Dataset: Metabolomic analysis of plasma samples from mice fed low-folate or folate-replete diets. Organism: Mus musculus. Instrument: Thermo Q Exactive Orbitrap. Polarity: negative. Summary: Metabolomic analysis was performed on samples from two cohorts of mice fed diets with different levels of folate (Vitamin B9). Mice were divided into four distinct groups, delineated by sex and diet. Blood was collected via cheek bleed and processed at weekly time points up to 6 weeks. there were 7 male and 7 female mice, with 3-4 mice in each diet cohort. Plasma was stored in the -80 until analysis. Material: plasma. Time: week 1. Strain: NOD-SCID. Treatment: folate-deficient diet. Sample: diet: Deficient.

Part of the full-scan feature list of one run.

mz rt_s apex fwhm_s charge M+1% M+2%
115.071 283 4.0e5 14 - - -
437.215 283 4.1e4 21 - - -
243.081 284 3.5e4 23 - - -
144.031 284 3.4e4 20 - - -
117.020 285 2.0e5 27 - - -
322.078 285 1.2e5 30 - - -
160.062 286 9.0e4 21 - - -
146.083 286 4.7e4 30 - - -
73.030 287 1.4e5 30 - - -
129.020 287 7.7e4 37 - - -
221.031 289 1.7e5 24 - - -
149.046 289 5.2e4 25 - - -
187.008 289 3.2e4 13 - - -
114.020 290 8.4e4 19 - - -
418.148 290 4.2e4 14 - - -
110.036 291 5.3e4 21 - - -
159.067 291 4.4e4 75 - - -
336.131 291 3.5e4 31 - - -
123.057 292 1.2e5 319 - - -
143.035 292 9.8e4 34 - - -
174.056 292 7.6e4 20 - - -
122.025 292 4.4e4 40 - - -
164.003 293 4.6e4 17 - - -
147.045 295 4.1e5 7 - - -
147.067 295 1.8e5 27 - - -
465.101 295 5.5e4 11 - - -
462.174 296 4.9e4 11 - - -
221.006 296 3.8e4 46 - - -
296.101 296 3.6e4 18 - - -
94.983 297 6.2e4 6 - - -
88.041 297 5.9e4 50 - - -
709.379 297 4.3e4 21 - - -
130.051 298 1.4e5 44 - - -
306.058 298 9.1e4 17 - - -
235.073 298 4.3e4 15 - - -
386.183 299 4.1e4 86 - - -
454.151 299 3.7e4 15 - - -
327.024 300 2.6e5 11 1 11 42
279.039 300 1.4e5 19 - - -
410.088 300 1.3e5 14 - - -
425.014 300 1.3e5 17 1 19 -
281.036 300 5.7e4 14 - - -
214.092 300 4.7e4 26 - - -
418.169 302 2.9e5 15 - - -
167.021 302 2.1e5 20 1 17 -
84.951 302 1.5e5 11 - - -
265.045 302 8.4e4 20 - - -
495.118 302 4.6e4 14 - - -
174.091 302 4.4e4 19 - - -
371.188 302 4.0e4 20 - - -
424.018 302 3.8e4 17 - - -
383.078 302 3.4e4 17 - - -
210.992 302 3.4e4 15 - - -
114.936 303 3.2e5 61 - - -
351.134 303 1.6e5 21 1 19 -
361.161 303 1.5e5 22 - - -
166.016 303 7.2e4 11 - - -
165.069 303 5.7e4 17 - - -
176.104 303 3.6e4 17 - - -
152.072 303 3.3e4 187 - - -
189.005 303 3.2e4 39 - - -
425.121 304 1.6e5 15 1 24 -
204.064 304 9.4e4 20 - - -
103.999 304 7.0e4 177 - - -
411.161 304 4.5e4 14 - - -
144.067 304 4.4e4 28 - - -
169.062 304 3.9e4 25 - - -
329.040 304 3.9e4 11 - - -
307.025 304 3.5e4 19 - - -
156.076 305 2.5e5 19 - - -
348.065 305 2.4e5 32 - - -
168.014 305 2.1e5 19 - - -
164.080 305 7.1e4 7 - - -
375.160 305 6.1e4 31 - - -
221.119 305 4.1e4 25 - - -
167.018 305 4.1e4 15 - - -
173.102 305 4.0e4 17 - - -
258.062 305 3.9e4 19 - - -
420.185 306 1.1e5 15 - - -
174.041 306 9.1e4 19 - - -
497.134 306 4.3e4 9 - - -
155.047 306 3.7e4 18 - - -
135.971 306 3.6e4 180 - - -
433.107 306 3.3e4 9 - - -
212.980 306 3.3e4 22 - - -
410.158 308 2.2e5 17 - - -
135.045 308 1.4e5 19 - - -
163.041 308 1.3e5 18 - - -
427.030 308 6.1e4 14 - - -
190.073 308 4.7e4 24 - - -
84.009 309 7.3e4 24 - - -
427.137 309 5.5e4 14 - - -
184.962 309 3.8e4 18 - - -
159.030 309 3.7e4 24 - - -
264.001 310 2.0e5 14 - - -
94.982 310 6.7e4 14 - - -
216.088 310 3.8e4 34 - - -
385.188 310 3.3e4 31 - - -
267.060 311 8.3e4 17 - - -
113.036 311 5.3e4 44 - - -
363.003 311 4.5e4 17 - - -
181.048 311 4.2e4 19 - - -
185.046 311 3.2e4 186 - - -
355.017 312 9.5e4 21 - - -
136.992 312 5.7e4 139 - - -
210.045 312 4.1e4 23 - - -
281.151 312 3.8e4 194 - - -
175.025 313 8.4e4 18 - - -
172.062 313 4.5e4 33 - - -
281.055 315 4.3e4 21 - - -
300.157 315 4.0e4 39 - - -
142.051 316 1.4e5 25 - - -
127.052 316 3.2e4 21 - - -
326.125 317 7.0e4 29 - - -
116.072 317 3.2e4 29 - - -
178.018 318 7.1e4 15 - - -
135.067 318 3.8e4 17 - - -
117.037 319 1.6e5 14 - - -
239.141 319 1.6e5 237 - - -
180.034 319 9.6e4 57 - - -
443.033 321 5.8e4 18 - - -
132.997 321 5.4e4 14 - - -
194.940 321 4.1e4 44 - - -
123.045 321 3.2e4 31 - - -
133.051 322 1.3e5 27 - - -
173.958 322 1.1e5 43 - - -
208.935 322 5.5e4 28 - - -
343.064 322 5.2e4 26 - - -
467.142 322 4.6e4 24 - - -
116.040 322 4.0e4 16 - - -
116.960 322 3.6e4 197 - - -
195.014 323 4.1e4 14 - - -
226.084 324 1.6e5 17 - - -
411.091 324 7.8e4 45 - - -
220.977 324 6.3e4 14 - - -
135.032 325 3.4e5 17 1 6 -
253.120 325 7.5e4 24 - - -
205.868 327 4.6e4 77 - - -
156.944 327 4.1e4 23 - - -
887.566 328 1.5e5 102 - - -
222.992 328 3.7e4 14 - - -
263.023 329 1.6e5 15 - - -
244.119 329 5.9e4 46 - - -
150.023 329 4.8e4 20 - - -
164.036 331 4.0e4 17 - - -
292.141 333 1.4e5 29 - - -
130.051 333 7.4e4 16 - - -
325.185 333 5.7e4 34 - - -
320.896 333 5.1e4 26 - - -
859.538 333 3.3e4 83 - - -
160.062 334 3.6e5 21 - - -
265.148 334 1.1e5 97 - - -
381.044 334 7.3e4 12 - - -
110.025 334 6.2e4 49 - - -
122.968 334 5.5e4 38 - - -
282.110 334 4.1e4 33 - - -
396.866 334 4.1e4 19 - - -
639.273 334 3.8e4 30 - - -
134.973 334 3.6e4 31 - - -
74.025 334 3.5e4 12 - - -
279.164 334 3.3e4 63 - - -
226.109 334 3.3e4 50 - - -
216.831 335 1.3e5 211 - - -
317.052 335 1.2e5 21 - - -
428.289 335 8.6e4 24 - - -
239.093 335 5.2e4 8 - - -
144.046 336 9.0e4 19 - - -
227.794 336 5.6e4 9 - - -
130.931 336 5.1e4 82 - - -
229.072 336 3.7e4 75 - - -
210.114 336 3.2e4 170 - - -
223.799 337 3.8e5 46 - - -
304.053 337 2.8e5 18 - - -
103.015 337 2.6e5 11 - - -
125.900 337 2.2e5 78 - - -
188.062 337 9.3e4 8 - - -
857.525 337 9.0e4 45 1 42 -
284.126 337 7.4e4 34 - - -
200.062 337 7.3e4 8 - - -
227.024 337 7.3e4 12 - - -
170.080 337 6.7e4 12 - - -
377.143 337 5.8e4 6 - - -
569.167 337 5.7e4 6 - - -
358.881 337 5.7e4 26 - - -
470.010 337 4.0e4 87 - - -
285.800 337 4.0e4 37 - - -
231.069 338 9.7e4 16 - - -
146.061 338 8.6e4 14 - - -
161.046 338 8.0e4 93 - - -
174.041 338 7.9e4 7 - - -
96.009 338 6.2e4 6 - - -
152.036 338 5.0e4 14 - - -
116.035 338 4.6e4 14 - - -
189.058 340 3.4e5 13 - - -
212.835 340 3.1e5 73 - - -
190.051 340 1.7e5 17 - - -
130.092 340 1.7e5 10 - - -
298.990 340 1.6e5 8 - - -
207.078 340 1.4e5 19 - - -
231.049 340 1.3e5 16 - - -
